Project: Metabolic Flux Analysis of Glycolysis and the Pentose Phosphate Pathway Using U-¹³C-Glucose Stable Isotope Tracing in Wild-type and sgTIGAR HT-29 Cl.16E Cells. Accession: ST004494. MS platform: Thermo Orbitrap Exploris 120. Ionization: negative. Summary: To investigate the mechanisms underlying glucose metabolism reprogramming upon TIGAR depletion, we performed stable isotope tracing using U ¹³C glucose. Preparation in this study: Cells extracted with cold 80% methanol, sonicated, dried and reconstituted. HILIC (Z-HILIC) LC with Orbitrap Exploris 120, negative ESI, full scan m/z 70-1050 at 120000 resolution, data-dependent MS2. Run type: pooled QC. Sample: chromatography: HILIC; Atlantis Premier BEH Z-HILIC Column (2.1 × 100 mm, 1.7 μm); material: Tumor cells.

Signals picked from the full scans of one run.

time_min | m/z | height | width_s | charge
8.31 | 118.0161 | 6.5e4 | 4 | -
8.31 | 92.0128 | 3.1e4 | 4 | -
8.32 | 134.8947 | 2.1e5 | 5 | -
8.32 | 83.0251 | 1.0e5 | 8 | -
8.32 | 118.9269 | 2.4e4 | 12 | -
8.33 | 116.9725 | 3.1e4 | 11 | -
8.33 | 79.0176 | 2.6e4 | 3 | -
8.33 | 118.0510 | 2.6e4 | 5 | -
8.34 | 96.0203 | 1.2e5 | 3 | -
8.34 | 98.9491 | 9.7e4 | 3 | -
8.34 | 74.0248 | 9.3e4 | 9 | -
8.34 | 111.0200 | 5.3e4 | 4 | -
8.34 | 71.0139 | 2.6e4 | 13 | -
8.35 | 73.0295 | 2.0e5 | 4 | -
8.35 | 119.9470 | 7.5e4 | 6 | -
8.35 | 106.0411 | 3.1e4 | 13 | -
8.36 | 134.0472 | 1.8e5 | 4 | -
8.36 | 92.0254 | 9.4e4 | 6 | -
8.36 | 117.9287 | 8.3e4 | 3 | -
8.36 | 123.9021 | 2.6e4 | 15 | -
8.37 | 89.0244 | 2.0e5 | 4 | -
8.37 | 145.0982 | 8.7e4 | 5 | -
8.37 | 112.9225 | 4.8e4 | 8 | -
8.37 | 80.0016 | 1.0e5 | 6 | -
8.37 | 98.0248 | 5.2e4 | 16 | -
8.37 | 109.0156 | 4.9e4 | 5 | -
8.37 | 126.0309 | 4.8e4 | 14 | -
8.37 | 115.0037 | 2.6e4 | 9 | -
8.38 | 80.9168 | 2.6e4 | 11 | -
8.38 | 106.0285 | 2.3e4 | 9 | -
8.39 | 98.9490 | 1.0e5 | 2 | -
8.39 | 91.0302 | 1.0e5 | 4 | -
8.39 | 94.9806 | 9.7e4 | 3 | -
8.39 | 116.0717 | 9.5e4 | 7 | -
8.39 | 100.9461 | 3.6e4 | 7 | -
8.39 | 79.0176 | 2.9e4 | 11 | 1
8.39 | 121.9440 | 2.9e4 | 11 | -
8.40 | 101.0608 | 1.5e5 | 3 | -
8.40 | 118.9926 | 4.0e4 | 4 | -
8.41 | 92.0254 | 9.3e4 | 2 | -
8.41 | 85.9996 | 3.9e4 | 6 | -
8.41 | 75.0088 | 3.0e4 | 12 | -
8.42 | 93.0095 | 1.1e5 | 4 | -
8.42 | 84.9907 | 1.1e5 | 3 | -
8.42 | 128.0354 | 1.0e5 | 5 | -
8.42 | 94.9806 | 9.3e4 | 3 | -
8.43 | 89.0244 | 1.9e5 | 7 | -
8.43 | 80.0016 | 9.2e4 | 2 | -
8.44 | 98.9491 | 9.8e4 | 2 | -
8.44 | 92.0254 | 8.6e4 | 5 | -
8.44 | 96.9696 | 6.1e4 | 7 | -
8.44 | 72.9931 | 4.4e4 | 13 | -
8.45 | 85.0044 | 2.1e5 | 4 | -
8.45 | 73.0296 | 1.9e5 | 3 | -
8.45 | 114.0562 | 1.2e5 | 6 | -
8.45 | 93.0095 | 1.0e5 | 16 | -
8.45 | 117.9287 | 8.9e4 | 6 | -
8.47 | 134.8947 | 2.2e5 | 11 | -
8.47 | 119.0170 | 1.1e5 | 5 | -
8.47 | 98.0248 | 5.2e4 | 6 | -
8.47 | 118.9926 | 3.7e4 | 2 | -
8.47 | 112.9993 | 3.1e4 | 8 | -
8.47 | 73.0295 | 2.0e5 | 5 | -
8.47 | 145.0982 | 7.2e4 | 3 | -
8.48 | 118.9269 | 2.2e4 | 6 | -
8.49 | 78.9591 | 6.0e4 | 11 | -
8.50 | 145.0268 | 6.9e4 | 4 | -
8.50 | 111.0200 | 5.3e4 | 10 | -
8.51 | 100.9461 | 3.5e4 | 4 | -
8.52 | 94.9806 | 9.8e4 | 4 | -
8.52 | 116.0717 | 9.1e4 | 2 | -
8.52 | 118.9925 | 3.9e4 | 2 | -
8.53 | 74.0248 | 8.8e4 | 9 | -
8.53 | 92.0254 | 8.7e4 | 3 | -
8.53 | 145.0983 | 6.2e4 | 20 | -
8.53 | 104.0128 | 5.3e4 | 17 | -
8.53 | 136.0265 | 4.1e4 | 19 | -
8.54 | 89.0244 | 1.8e5 | 4 | -
8.54 | 134.0472 | 1.7e5 | 7 | -
8.54 | 101.0608 | 1.5e5 | 10 | -
8.54 | 117.9287 | 8.0e4 | 2 | -
8.54 | 98.0248 | 5.3e4 | 5 | -
8.55 | 98.9491 | 1.1e5 | 9 | -
8.55 | 143.1078 | 7.3e4 | 12 | -
8.55 | 96.9696 | 5.3e4 | 3 | -
8.56 | 100.9461 | 3.6e4 | 2 | -
8.56 | 102.0560 | 3.0e4 | 3 | -
8.56 | 79.0178 | 2.7e4 | 4 | -
8.56 | 83.0251 | 9.6e4 | 8 | -
8.56 | 116.0717 | 9.2e4 | 5 | -
8.56 | 92.0254 | 9.0e4 | 2 | -
8.57 | 134.8947 | 2.1e5 | 4 | -
8.57 | 80.0016 | 9.8e4 | 4 | -
8.57 | 118.9926 | 4.0e4 | 7 | -
8.57 | 71.0138 | 2.3e4 | 3 | -
8.58 | 135.0424 | 1.1e5 | 21 | -
8.58 | 118.0162 | 6.5e4 | 2 | -
8.58 | 112.9225 | 4.9e4 | 7 | -
8.58 | 111.0200 | 4.8e4 | 10 | -
8.58 | 85.0295 | 3.2e4 | 3 | -
8.58 | 102.0560 | 2.9e4 | 14 | -
8.58 | 94.0047 | 2.1e4 | 47 | -
8.58 | 118.9269 | 2.1e4 | 4 | -
8.59 | 88.0404 | 2.1e5 | 5 | -
8.59 | 96.0203 | 1.2e5 | 14 | -
8.59 | 85.9996 | 4.6e4 | 4 | -
8.60 | 134.8947 | 2.2e5 | 4 | -
8.60 | 73.0295 | 2.1e5 | 10 | -
8.60 | 96.9696 | 4.9e4 | 3 | -
8.60 | 118.0510 | 2.5e4 | 5 | -
8.61 | 134.0472 | 1.7e5 | 4 | -
8.61 | 126.0309 | 4.5e4 | 29 | -
8.61 | 75.0088 | 2.6e4 | 6 | -
8.61 | 89.0244 | 1.7e5 | 3 | -
8.61 | 130.0874 | 1.3e5 | 5 | -
8.61 | 80.0016 | 9.8e4 | 3 | -
8.62 | 116.0717 | 9.1e4 | 4 | -
8.62 | 145.0268 | 6.9e4 | 4 | -
8.62 | 92.0128 | 3.3e4 | 27 | -
8.63 | 98.9491 | 1.1e5 | 4 | -
8.63 | 74.0248 | 8.4e4 | 3 | -
8.64 | 101.0608 | 1.6e5 | 3 | -
8.64 | 119.0170 | 1.1e5 | 8 | -
8.64 | 143.1078 | 7.5e4 | 3 | -
8.65 | 113.0550 | 2.4e4 | 59 | -
8.66 | 96.0091 | 5.7e4 | 3 | -
8.66 | 75.0088 | 2.4e4 | 5 | -
8.66 | 95.0251 | 2.6e4 | 2 | -
8.67 | 117.9287 | 7.8e4 | 2 | -
8.67 | 78.9591 | 4.5e4 | 5 | -
8.68 | 88.0404 | 1.9e5 | 4 | -
8.68 | 80.0016 | 9.8e4 | 2 | -
8.70 | 73.0295 | 2.1e5 | 6 | -
8.70 | 96.0203 | 1.2e5 | 11 | -
8.70 | 91.0302 | 8.4e4 | 9 | -
8.70 | 74.0248 | 8.2e4 | 5 | -
8.70 | 79.0176 | 2.9e4 | 2 | -
8.71 | 117.9287 | 7.9e4 | 2 | -
8.71 | 143.1078 | 7.8e4 | 4 | -
8.71 | 104.0128 | 5.3e4 | 11 | -
8.71 | 108.0316 | 3.5e4 | 23 | -
8.71 | 134.8946 | 2.2e5 | 2 | -
8.71 | 73.0295 | 2.0e5 | 1 | -
8.71 | 134.0472 | 1.6e5 | 2 | -
8.71 | 101.0608 | 1.6e5 | 2 | -
8.71 | 80.0016 | 9.9e4 | 2 | -
8.71 | 96.0091 | 6.3e4 | 3 | -
8.72 | 98.9490 | 1.1e5 | 2 | -
8.72 | 76.9702 | 4.5e4 | 3 | -
8.74 | 92.0254 | 8.0e4 | 2 | -
8.74 | 118.0159 | 7.0e4 | 6 | -
8.74 | 98.0248 | 5.6e4 | 6 | -
8.74 | 121.9440 | 3.6e4 | 15 | -
8.75 | 88.0404 | 1.8e5 | 3 | -
8.75 | 118.9269 | 2.1e4 | 9 | -
8.75 | 85.9998 | 5.3e4 | 3 | -
8.75 | 71.0139 | 2.1e4 | 20 | -
8.76 | 111.0200 | 4.5e4 | 6 | -
8.76 | 87.0451 | 2.8e4 | 5 | -
8.76 | 118.0510 | 2.1e4 | 4 | -
8.77 | 94.9806 | 1.3e5 | 11 | -
8.77 | 116.0717 | 8.3e4 | 3 | -
8.77 | 117.9287 | 8.3e4 | 5 | -
8.78 | 134.0472 | 1.7e5 | 9 | -
8.78 | 74.0248 | 8.4e4 | 11 | -
8.78 | 85.0295 | 4.0e4 | 11 | -
8.78 | 75.0088 | 2.4e4 | 12 | -
8.79 | 92.0254 | 7.8e4 | 3 | -
8.79 | 112.9225 | 4.4e4 | 4 | -
8.79 | 118.9926 | 4.0e4 | 5 | -
8.79 | 112.9993 | 3.3e4 | 4 | -
8.80 | 134.8947 | 2.3e5 | 5 | -
8.80 | 73.0295 | 2.2e5 | 5 | -
8.80 | 119.0170 | 1.2e5 | 8 | -
8.80 | 116.0717 | 8.2e4 | 2 | -
8.80 | 145.0268 | 7.1e4 | 4 | -
8.81 | 102.0560 | 2.5e4 | 39 | -
8.82 | 83.0251 | 8.4e4 | 5 | -
8.82 | 108.0316 | 3.2e4 | 6 | -
8.83 | 94.9806 | 1.5e5 | 5 | -
8.83 | 80.0016 | 1.1e5 | 8 | -
8.83 | 128.0353 | 9.8e4 | 5 | -
8.83 | 104.0128 | 5.2e4 | 6 | -
8.83 | 136.0265 | 4.4e4 | 29 | -
8.84 | 88.0404 | 1.7e5 | 2 | -
8.84 | 98.0248 | 6.3e4 | 7 | -
8.84 | 112.9225 | 4.6e4 | 4 | -
8.85 | 135.0424 | 1.1e5 | 2 | -
8.85 | 136.8917 | 7.7e4 | 88 | -
8.85 | 119.0170 | 1.2e5 | 3 | -
8.85 | 91.0302 | 7.8e4 | 5 | 1
8.86 | 130.0874 | 1.2e5 | 8 | -
8.86 | 116.0717 | 8.2e4 | 13 | -
8.86 | 92.9280 | 3.0e4 | 7 | -
8.87 | 76.9700 | 6.5e4 | 5 | -
8.87 | 79.0176 | 3.3e4 | 5 | -
8.88 | 134.8947 | 2.3e5 | 6 | -
8.88 | 145.0268 | 7.4e4 | 5 | -
8.88 | 109.0156 | 5.3e4 | 21 | -
8.89 | 89.0244 | 1.5e5 | 4 | -
8.89 | 119.0170 | 1.2e5 | 2 | -
8.89 | 143.1078 | 8.7e4 | 10 | -
8.89 | 118.0159 | 7.3e4 | 5 | -
8.89 | 85.0295 | 3.8e4 | 5 | -
8.90 | 94.9806 | 1.6e5 | 4 | -
8.90 | 80.0016 | 1.1e5 | 3 | -
8.90 | 117.9287 | 8.7e4 | 7 | -
8.90 | 118.9926 | 4.1e4 | 4 | -
8.90 | 94.9251 | 2.2e4 | 10 | -
8.91 | 76.9700 | 6.7e4 | 2 | -
8.91 | 100.9462 | 4.1e4 | 4 | -
8.92 | 119.0170 | 1.2e5 | 3 | -
8.92 | 74.0248 | 7.6e4 | 8 | -
8.92 | 121.9440 | 4.6e4 | 11 | -
8.93 | 92.0254 | 7.4e4 | 8 | -
8.93 | 111.0200 | 4.5e4 | 6 | -
8.93 | 78.9590 | 2.7e4 | 3 | -
8.94 | 101.0608 | 1.8e5 | 7 | -
8.95 | 134.0473 | 1.7e5 | 4 | -
8.95 | 88.0404 | 1.7e5 | 7 | -
8.95 | 89.0244 | 1.4e5 | 7 | -
8.95 | 98.9491 | 1.3e5 | 17 | -
8.95 | 145.0268 | 7.2e4 | 4 | -
8.95 | 98.0248 | 6.0e4 | 3 | -
8.95 | 112.0153 | 4.7e4 | 17 | -
8.95 | 92.0254 | 7.4e4 | 3 | -
8.95 | 104.0128 | 5.7e4 | 12 | -
8.95 | 111.0200 | 4.5e4 | 9 | -
8.96 | 73.0295 | 2.3e5 | 3 | -
8.96 | 96.0203 | 1.3e5 | 18 | -
8.96 | 118.9926 | 4.2e4 | 2 | -
8.96 | 146.9620 | 3.0e4 | 5 | -
8.96 | 106.0285 | 2.5e4 | 64 | -
8.97 | 80.0016 | 1.1e5 | 2 | -
8.97 | 118.0159 | 7.3e4 | 12 | -
8.97 | 85.0295 | 4.0e4 | 4 | -
8.98 | 143.1078 | 9.7e4 | 5 | -
8.98 | 96.0093 | 5.1e4 | 3 | -
8.99 | 134.8947 | 2.4e5 | 7 | -
8.99 | 117.9287 | 8.7e4 | 3 | -
8.99 | 100.9461 | 4.2e4 | 5 | -
8.99 | 118.9926 | 4.1e4 | 7 | -
8.99 | 116.9725 | 3.5e4 | 32 | -
8.99 | 98.9491 | 1.2e5 | 5 | -
8.99 | 135.0424 | 1.1e5 | 13 | -
8.99 | 130.0874 | 1.1e5 | 5 | -
8.99 | 93.0095 | 8.7e4 | 8 | -
9.01 | 73.0295 | 2.3e5 | 3 | -
9.01 | 94.9806 | 1.9e5 | 7 | -
9.01 | 128.0353 | 9.7e4 | 38 | -
9.01 | 96.0091 | 6.3e4 | 14 | -
9.02 | 143.1078 | 1.0e5 | 5 | -
9.03 | 101.0608 | 1.8e5 | 5 | -
9.03 | 134.0472 | 1.7e5 | 5 | -
9.03 | 71.0139 | 2.1e4 | 9 | -
9.04 | 119.0170 | 1.4e5 | 7 | -
9.04 | 112.9856 | 2.3e5 | 195 | -
9.04 | 85.9996 | 1.1e5 | 7 | -
9.04 | 118.9269 | 2.3e4 | 10 | -
9.05 | 108.0316 | 3.3e4 | 10 | -
9.06 | 134.8947 | 2.3e5 | 2 | -
9.06 | 101.0608 | 1.8e5 | 5 | -
9.06 | 76.9700 | 8.9e4 | 9 | -
9.06 | 92.0254 | 7.8e4 | 6 | -
9.07 | 94.9806 | 2.0e5 | 2 | -
9.07 | 130.0874 | 1.1e5 | 2 | -
9.07 | 126.0308 | 3.7e4 | 2 | -
9.08 | 89.0244 | 1.3e5 | 2 | -
9.08 | 85.9996 | 1.2e5 | 2 | -
9.08 | 91.0302 | 8.6e4 | 13 | -
9.08 | 145.0268 | 7.9e4 | 4 | -
9.08 | 112.9225 | 4.3e4 | 9 | -
9.08 | 75.0088 | 2.6e4 | 10 | -
9.09 | 98.9491 | 1.3e5 | 10 | -
9.09 | 135.0425 | 1.1e5 | 4 | -
9.09 | 115.0765 | 2.2e4 | 43 | -
9.09 | 96.0205 | 1.1e5 | 3 | -
9.10 | 134.8947 | 2.3e5 | 11 | -
9.10 | 119.0170 | 1.3e5 | 6 | -
9.10 | 92.0254 | 7.6e4 | 4 | -
9.10 | 83.0251 | 7.5e4 | 4 | -
9.10 | 118.9926 | 3.8e4 | 5 | -
9.10 | 92.0132 | 2.7e4 | 2 | -
9.11 | 73.0295 | 2.5e5 | 9 | -
9.11 | 94.9806 | 2.0e5 | 5 | -
9.11 | 88.0404 | 1.6e5 | 8 | -
9.11 | 130.0874 | 1.1e5 | 2 | -
9.11 | 76.9701 | 9.1e4 | 3 | -
9.12 | 93.0095 | 8.4e4 | 7 | -
9.12 | 121.9440 | 5.0e4 | 33 | -
9.13 | 108.0316 | 3.2e4 | 10 | -
9.13 | 92.0128 | 3.2e4 | 10 | -
9.14 | 143.1077 | 1.1e5 | 4 | -
9.14 | 145.0268 | 7.1e4 | 3 | -
9.14 | 104.0128 | 5.8e4 | 7 | -
9.14 | 80.0016 | 1.0e5 | 5 | -
9.14 | 130.0873 | 1.0e5 | 2 | -
9.14 | 92.9280 | 3.8e4 | 2 | -
9.15 | 76.9700 | 9.1e4 | 5 | -
9.15 | 91.0302 | 9.0e4 | 9 | -
9.15 | 116.0717 | 7.8e4 | 2 | -
9.15 | 80.9168 | 2.1e4 | 30 | -
9.16 | 93.0095 | 8.1e4 | 3 | -
9.17 | 118.0159 | 7.2e4 | 10 | -
9.17 | 92.9281 | 3.7e4 | 2 | -
9.18 | 101.0608 | 1.9e5 | 5 | -
9.18 | 134.0472 | 1.7e5 | 7 | -
9.18 | 135.0431 | 1.0e5 | 2 | -
9.18 | 92.0131 | 3.2e4 | 4 | -
9.18 | 94.9251 | 2.8e4 | 20 | -
9.18 | 118.9269 | 2.5e4 | 9 | -
9.18 | 85.0043 | 2.3e5 | 33 | -
9.19 | 84.9907 | 1.4e5 | 21 | -
9.19 | 112.9993 | 3.0e4 | 6 | -
9.20 | 119.0170 | 1.3e5 | 3 | -
9.20 | 117.9287 | 8.5e4 | 5 | -
9.20 | 92.9280 | 3.8e4 | 6 | -
9.21 | 93.0095 | 7.6e4 | 2 | -
9.21 | 85.0295 | 4.6e4 | 13 | -
9.22 | 145.0268 | 7.6e4 | 8 | -
9.22 | 104.0129 | 5.8e4 | 9 | -
9.22 | 100.9461 | 4.4e4 | 18 | -
9.23 | 96.0091 | 5.8e4 | 3 | -
9.23 | 101.0608 | 1.9e5 | 5 | -
9.23 | 88.0404 | 1.6e5 | 3 | -
9.24 | 85.9996 | 1.5e5 | 12 | -
9.24 | 126.0309 | 4.1e4 | 25 | -
9.24 | 141.0196 | 2.6e4 | 4 | -
9.25 | 94.9806 | 2.1e5 | 7 | -
9.25 | 111.0200 | 4.1e4 | 12 | -
9.25 | 115.0765 | 2.8e4 | 11 | -
9.26 | 73.0295 | 2.4e5 | 8 | -
9.26 | 134.0472 | 1.7e5 | 5 | -
9.26 | 89.0244 | 1.3e5 | 3 | -
9.27 | 143.1078 | 1.1e5 | 13 | -
9.27 | 116.0717 | 7.5e4 | 7 | -
9.28 | 80.0016 | 1.0e5 | 2 | -
9.28 | 98.0248 | 6.8e4 | 19 | -
9.28 | 76.9700 | 9.2e4 | 2 | -
9.28 | 92.0254 | 8.1e4 | 9 | -
9.28 | 93.0095 | 7.7e4 | 2 | -
9.28 | 90.0098 | 5.3e4 | 38 | -
9.29 | 73.0295 | 2.5e5 | 4 | -
9.29 | 130.0874 | 1.1e5 | 16 | -
9.29 | 118.0160 | 7.2e4 | 3 | -
9.29 | 87.0451 | 3.0e4 | 10 | 1
9.29 | 118.9269 | 2.2e4 | 3 | -
9.30 | 80.0016 | 1.0e5 | 3 | -
9.30 | 91.0302 | 8.6e4 | 4 | -
9.30 | 83.0251 | 7.5e4 | 8 | -
9.30 | 85.0295 | 4.6e4 | 12 | -
9.31 | 119.0170 | 1.4e5 | 12 | -
9.31 | 98.0247 | 6.6e4 | 3 | -
9.32 | 134.8947 | 2.1e5 | 5 | -
9.32 | 85.9996 | 1.7e5 | 1 | -
9.32 | 88.0404 | 1.6e5 | 4 | -
9.32 | 112.9993 | 3.2e4 | 10 | -
9.32 | 95.0251 | 2.9e4 | 39 | -
9.33 | 101.0608 | 1.9e5 | 4 | -
9.33 | 72.9931 | 2.7e4 | 7 | -
9.34 | 84.9907 | 1.4e5 | 15 | -
9.34 | 117.9287 | 8.4e4 | 10 | -
9.34 | 104.0129 | 5.8e4 | 5 | -
9.34 | 112.0153 | 4.9e4 | 3 | -
9.34 | 100.9461 | 3.9e4 | 1 | -
9.34 | 87.0451 | 3.2e4 | 2 | -
9.34 | 109.0408 | 2.1e4 | 39 | -
9.35 | 134.0472 | 1.8e5 | 7 | -
9.35 | 145.0268 | 7.3e4 | 3 | -
9.36 | 134.8947 | 2.1e5 | 9 | -
9.36 | 116.0719 | 7.2e4 | 2 | -
9.36 | 118.9926 | 4.0e4 | 6 | -
9.36 | 158.9390 | 2.3e4 | 67 | -
9.37 | 80.0016 | 1.0e5 | 4 | -
9.37 | 100.9461 | 4.4e4 | 7 | -
9.37 | 78.9189 | 2.1e4 | 7 | -
9.38 | 135.0424 | 1.1e5 | 14 | -
9.38 | 74.0248 | 7.1e4 | 4 | -
9.38 | 108.0315 | 3.1e4 | 3 | -
9.38 | 114.9364 | 2.7e4 | 89 | -
9.38 | 130.9922 | 2.5e4 | 47 | -
9.38 | 98.0248 | 6.3e4 | 7 | -
9.39 | 73.0295 | 2.6e5 | 7 | -
9.39 | 101.0608 | 2.0e5 | 5 | 1
9.39 | 112.9225 | 4.3e4 | 5 | -
9.39 | 87.0451 | 3.1e4 | 2 | -
9.40 | 96.0091 | 5.9e4 | 8 | -
9.40 | 123.9021 | 3.1e4 | 28 | -
9.40 | 115.0765 | 2.6e4 | 13 | -
9.41 | 88.0404 | 1.5e5 | 5 | -
9.41 | 83.0251 | 7.7e4 | 3 | -
9.41 | 145.0268 | 7.1e4 | 2 | -
9.41 | 157.1234 | 6.9e4 | 56 | 1
9.42 | 85.9996 | 1.8e5 | 11 | -
9.42 | 89.0244 | 1.3e5 | 5 | -
9.42 | 98.9491 | 1.2e5 | 13 | -
9.42 | 129.0557 | 5.0e4 | 93 | -
9.42 | 92.9280 | 3.7e4 | 3 | -
9.43 | 118.0162 | 6.7e4 | 3 | -
9.43 | 112.9225 | 4.4e4 | 5 | -
